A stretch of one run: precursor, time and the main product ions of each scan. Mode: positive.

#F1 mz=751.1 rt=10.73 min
173.5:16
173.5:61
196.4:100
197.4:18
233.3:9
296.6:41
316.6:43
322.6:15
702.0:9
751.1:23

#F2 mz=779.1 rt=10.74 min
146.8:9
146.9:11
173.5:12
196.4:100
197.4:20
296.6:47
316.6:47
317.6:8
579.8:8
779.3:8

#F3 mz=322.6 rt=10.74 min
72.2:48
81.2:19
93.2:5
95.2:5
109.2:15
273.5:6
291.4:6
291.5:6
305.5:5
322.6:100

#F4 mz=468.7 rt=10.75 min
341.5:52
359.5:50
373.6:46
387.6:52
401.6:68
419.6:56
419.6:100
433.7:72
451.6:40
451.7:67

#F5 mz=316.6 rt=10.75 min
70.1:4
71.2:3
85.2:2
88.2:12
106.2:22
298.6:1
316.6:100
316.7:1
316.7:1

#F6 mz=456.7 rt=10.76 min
299.4:39
317.5:38
331.5:45
349.5:56
359.5:37
377.5:69
381.6:39
391.6:42
409.6:100
409.6:40

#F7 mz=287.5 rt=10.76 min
97.2:18
113.2:14
125.2:12
135.3:13
153.3:69
177.3:26
195.3:13
205.3:44
223.4:68
241.4:100

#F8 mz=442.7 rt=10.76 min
301.4:27
315.5:42
333.5:37
347.5:31
361.5:44
365.6:33
375.6:42
393.6:100
407.6:35
425.6:37

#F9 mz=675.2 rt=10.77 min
115.2:12
117.2:100
173.5:25
175.3:67
233.4:32
291.5:17
658.1:16
659.1:9
675.1:9
675.2:30

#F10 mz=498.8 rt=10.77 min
283.5:45
371.6:48
389.5:43
389.6:43
417.6:46
431.6:62
449.6:83
449.7:100
463.7:52
481.7:47

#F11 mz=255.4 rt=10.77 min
97.2:28
102.1:23
135.3:26
153.3:100
177.3:40
205.3:57
214.3:30
223.4:48
241.4:76
255.5:26

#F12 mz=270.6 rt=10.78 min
57.1:76
62.1:100
71.2:45
85.2:23
111.2:15
191.3:11
213.3:11
213.3:18
222.4:11
240.4:14

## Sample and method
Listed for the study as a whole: Synechococcus, environmental samples
MS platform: Orbitrap ID-X
Method: Orbitrap ID-X, positive mode, MS2
Extract: PPL solid-phase extraction
Dataset: DOM Interlab-LCMS 2021 - lab13
MassIVE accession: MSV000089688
